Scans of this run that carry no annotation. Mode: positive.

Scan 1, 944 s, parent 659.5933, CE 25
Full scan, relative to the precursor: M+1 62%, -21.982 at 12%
[
89.0599   6
133.0862   5
264.2683   8
265.2739   6
301.8496   6
659.5923   999
]

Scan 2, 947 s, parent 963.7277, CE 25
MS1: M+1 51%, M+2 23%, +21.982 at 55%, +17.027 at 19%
[
165.1271   52
235.1688   43
291.2310   999
329.2469   35
347.2573   169
648.4722   49
655.4919   154
780.7189   146
]

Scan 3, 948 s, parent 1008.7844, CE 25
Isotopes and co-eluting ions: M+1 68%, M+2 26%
[
165.1274   33
291.2312   999
347.2575   189
655.4921   248
825.7321   34
963.7233   112
]

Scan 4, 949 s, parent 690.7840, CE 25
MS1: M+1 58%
[
184.0731   44
690.7831   999
]

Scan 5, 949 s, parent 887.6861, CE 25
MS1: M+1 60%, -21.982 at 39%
[
184.0728   17
219.0623   14
872.6620   9
887.6852   999
]

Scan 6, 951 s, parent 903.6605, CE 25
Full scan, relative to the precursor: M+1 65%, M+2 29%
[
86.0967   37
184.0729   657
185.0764   208
186.0768   112
513.9952   29
604.5325   55
888.6285   416
903.6570   999
]

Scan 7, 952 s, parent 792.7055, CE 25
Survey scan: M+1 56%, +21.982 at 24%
[
81.0703   35
86.0966   37
109.1012   36
184.0729   999
264.2684   93
301.8073   38
493.4208   47
495.4388   42
519.4378   43
575.4970   37
607.5569   30
651.5319   93
733.5076   44
]

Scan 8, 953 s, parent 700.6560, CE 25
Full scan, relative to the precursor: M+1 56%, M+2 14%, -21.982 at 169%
[
700.6552   999
]

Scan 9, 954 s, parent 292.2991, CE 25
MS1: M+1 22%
[
82.0655   12
292.2988   999
]

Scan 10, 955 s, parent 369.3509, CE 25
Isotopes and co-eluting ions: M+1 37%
[
81.0702   64
83.0859   37
95.0857   94
97.1015   37
107.0858   30
109.1011   88
111.1168   28
119.0853   21
121.1010   43
123.1168   53
133.1008   38
135.1166   117
137.1319   20
147.1165   179
149.1322   72
161.1322   147
163.1475   25
165.1639   24
175.1479   81
187.1489   22
189.1635   48
201.1635   30
203.1787   39
205.1942   21
215.1791   48
217.1959   24
219.2105   28
229.1947   38
233.2260   33
243.2103   61
247.2406   21
257.2259   39
259.2417   55
273.2573   35
287.2719   39
369.3495   999
]

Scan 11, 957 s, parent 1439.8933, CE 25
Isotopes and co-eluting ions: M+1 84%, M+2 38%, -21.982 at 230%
[
81.0705   29
95.0856   24
164.9298   23
278.9392   63
290.9416   41
300.9211   37
435.1874   52
463.2201   24
547.4709   30
565.1653   22
571.1787   172
575.5003   45
587.4970   31
588.5063   31
593.1630   121
599.2108   93
599.5056   26
600.5090   24
601.5153   23
621.1937   68
745.4349   42
773.4645   52
821.3745   23
825.4092   47
847.3850   740
848.3902   29
853.4336   37
865.4044   33
875.4160   692
876.4139   23
893.4308   34
1157.6415   25
1163.6890   91
1185.6689   130
1439.8907   999
]

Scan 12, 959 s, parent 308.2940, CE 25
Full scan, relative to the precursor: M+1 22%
[
291.1939   7
308.2939   999
]

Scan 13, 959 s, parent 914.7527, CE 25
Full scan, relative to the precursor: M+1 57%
[
86.0967   36
184.0728   999
914.7571   75
]

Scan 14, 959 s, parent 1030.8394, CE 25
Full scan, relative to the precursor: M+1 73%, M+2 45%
[
86.0968   35
184.0728   999
1030.8376   80
]

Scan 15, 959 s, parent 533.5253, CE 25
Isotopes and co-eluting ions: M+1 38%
[
533.5251   999
]

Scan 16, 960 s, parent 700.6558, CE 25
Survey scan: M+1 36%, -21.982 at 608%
[
184.0723   16
282.2794   8
700.6558   999
]

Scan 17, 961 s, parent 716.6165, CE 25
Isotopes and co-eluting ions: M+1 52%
[
86.0969   31
184.0729   999
716.6226   169
]

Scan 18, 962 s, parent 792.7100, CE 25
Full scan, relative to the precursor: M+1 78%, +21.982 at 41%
[
184.0729   999
185.0764   31
264.2681   142
280.2622   40
493.4250   39
495.4361   39
575.4996   32
651.5316   48
]

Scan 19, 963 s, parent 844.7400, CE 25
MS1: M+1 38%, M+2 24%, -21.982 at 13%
[
86.0969   32
184.0729   999
185.0766   61
]

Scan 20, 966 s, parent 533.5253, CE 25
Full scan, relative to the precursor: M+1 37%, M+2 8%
[
533.5251   999
]

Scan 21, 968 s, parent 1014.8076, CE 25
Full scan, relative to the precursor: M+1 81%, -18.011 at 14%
[
86.0968   35
184.0728   999
1014.8074   118
]

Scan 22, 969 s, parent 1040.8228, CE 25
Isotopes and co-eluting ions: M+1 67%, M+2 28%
[
86.0968   40
184.0728   999
1040.8219   99
]

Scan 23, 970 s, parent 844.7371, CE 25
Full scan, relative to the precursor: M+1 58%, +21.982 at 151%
[
86.0966   34
184.0729   999
185.0764   50
]

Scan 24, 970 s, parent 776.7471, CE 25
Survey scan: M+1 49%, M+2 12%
[
81.0703   45
86.0969   38
95.0857   54
109.1013   42
184.0729   931
185.0766   113
186.0778   58
228.2321   36
238.2539   67
256.2630   250
264.2682   61
266.2838   190
274.2737   42
282.2786   78
284.2942   293
302.3046   145
385.2718   84
476.4823   92
494.4922   971
502.4963   53
504.5111   128
508.5070   42
512.5027   257
520.5076   502
522.5233   999
538.5178   167
540.5341   241
548.5384   33
758.7370   407
]

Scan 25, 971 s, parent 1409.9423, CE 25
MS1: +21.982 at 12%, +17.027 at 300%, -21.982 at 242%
[
81.0703   49
83.0859   37
95.0857   52
97.1014   36
109.1013   30
121.1011   44
135.1166   40
237.2208   48
256.9580   106
274.9684   999
547.4709   179
561.4866   393
575.5021   388
589.5176   175
821.4316   101
835.4474   220
849.4628   213
863.4793   98
1409.9442   86
]

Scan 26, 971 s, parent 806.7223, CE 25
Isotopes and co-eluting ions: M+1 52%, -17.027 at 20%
[
86.0967   45
184.0729   999
623.4975   31
]

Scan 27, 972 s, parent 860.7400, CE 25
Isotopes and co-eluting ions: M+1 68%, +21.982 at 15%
[
86.0968   33
184.0728   999
860.7465   76
]

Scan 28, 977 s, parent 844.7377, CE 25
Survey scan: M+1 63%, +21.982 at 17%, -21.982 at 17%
[
184.0729   999
185.0764   59
]

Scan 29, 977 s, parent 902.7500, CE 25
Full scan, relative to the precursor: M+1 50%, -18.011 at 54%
[
86.0967   32
184.0729   999
902.7579   85
]

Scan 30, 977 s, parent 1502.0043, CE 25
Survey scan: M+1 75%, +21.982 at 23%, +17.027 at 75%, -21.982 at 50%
[
79.0545   58
81.0703   199
83.0860   105
88.1124   164
91.0544   67
93.0703   101
95.0857   210
97.1014   98
102.1279   137
105.0698   51
107.0855   58
109.1012   126
121.1012   125
123.1166   71
135.1165   115
256.9591   93
263.2368   64
265.2520   127
274.9686   829
275.9724   68
339.2875   62
575.5066   75
600.5034   52
601.5178   999
602.5209   175
603.5327   449
625.5165   120
626.5208   134
627.5309   122
628.5435   68
647.5024   285
649.5171   580
875.4584   59
876.4788   68
900.4742   61
901.4758   65
]

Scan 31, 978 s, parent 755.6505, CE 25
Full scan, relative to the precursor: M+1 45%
[
146.9814   8
184.0731   10
339.2892   9
361.2714   7
451.4134   7
572.4742   6
737.7195   24
755.6508   999
]

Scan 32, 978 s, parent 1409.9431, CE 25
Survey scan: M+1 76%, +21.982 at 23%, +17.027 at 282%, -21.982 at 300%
[
81.0703   43
83.0860   32
95.0858   59
97.1014   34
109.1012   32
121.1011   38
135.1166   39
237.2208   38
256.9579   107
274.9685   999
535.4704   40
547.4711   162
561.4865   315
563.5025   37
573.4866   30
575.5022   352
589.5176   164
601.5185   38
821.4321   83
835.4477   186
849.4641   193
863.4769   91
1409.9436   97
]

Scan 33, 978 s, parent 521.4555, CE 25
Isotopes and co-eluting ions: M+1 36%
[
79.0544   15
81.0703   168
83.0859   129
85.0650   12
85.1015   91
93.0701   30
95.0858   238
97.1014   111
99.0804   11
107.0857   27
109.1013   146
111.1170   71
121.1012   94
123.1167   95
125.1321   9
135.1166   102
137.1323   50
139.1107   10
149.1324   38
151.1471   14
153.1270   12
163.1478   16
165.1632   9
183.1741   47
193.1939   11
211.2052   107
219.2102   28
237.2206   84
264.2677   68
265.2748   69
280.2611   14
281.2665   17
282.2777   10
283.2813   11
503.5010   93
521.4528   999
]

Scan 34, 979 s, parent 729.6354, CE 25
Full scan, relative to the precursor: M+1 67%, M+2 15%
[
184.0730   29
313.2734   7
335.2557   5
729.6344   999
]

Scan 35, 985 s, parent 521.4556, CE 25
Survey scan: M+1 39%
[
79.0546   12
81.0703   162
83.0859   113
85.1015   83
93.0700   25
95.0858   245
97.1014   105
107.0858   33
109.1013   158
111.0801   11
111.1171   55
121.1012   94
123.1168   87
135.1167   81
137.1323   45
147.1162   11
149.1323   47
151.1479   14
153.1266   10
161.1319   11
163.1479   22
165.1633   10
177.1632   13
183.1740   62
197.0804   229
211.2051   85
213.7801   10
219.2104   26
237.1123   14
237.2208   67
247.2414   12
264.2673   26
265.2509   24
265.2737   16
503.5003   27
521.4531   999
]

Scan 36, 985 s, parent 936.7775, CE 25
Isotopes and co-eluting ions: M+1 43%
[
95.0859   999
170.0609   924
423.8057   887
521.4158   845
589.5042   920
803.9814   852
]

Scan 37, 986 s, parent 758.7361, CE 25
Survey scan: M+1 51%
[
184.0729   879
236.2369   40
264.2679   999
280.2630   62
502.4973   253
758.7354   110
]

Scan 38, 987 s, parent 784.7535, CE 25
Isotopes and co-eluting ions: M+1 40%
[
184.0729   437
197.0805   58
262.2523   202
264.2679   999
280.2629   70
500.4813   42
502.4972   248
784.7509   88
]

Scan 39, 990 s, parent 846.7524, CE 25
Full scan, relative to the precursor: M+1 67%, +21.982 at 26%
[
89.8752   89
95.0861   196
184.0731   999
547.4700   113
549.4788   161
574.4944   125
575.4952   189
814.6574   102
]

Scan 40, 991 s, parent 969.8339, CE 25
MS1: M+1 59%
[
86.0968   37
184.0729   999
]

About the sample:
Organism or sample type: Homo sapiens
Mass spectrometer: ABI Sciex 6600 TripleTOF
Sample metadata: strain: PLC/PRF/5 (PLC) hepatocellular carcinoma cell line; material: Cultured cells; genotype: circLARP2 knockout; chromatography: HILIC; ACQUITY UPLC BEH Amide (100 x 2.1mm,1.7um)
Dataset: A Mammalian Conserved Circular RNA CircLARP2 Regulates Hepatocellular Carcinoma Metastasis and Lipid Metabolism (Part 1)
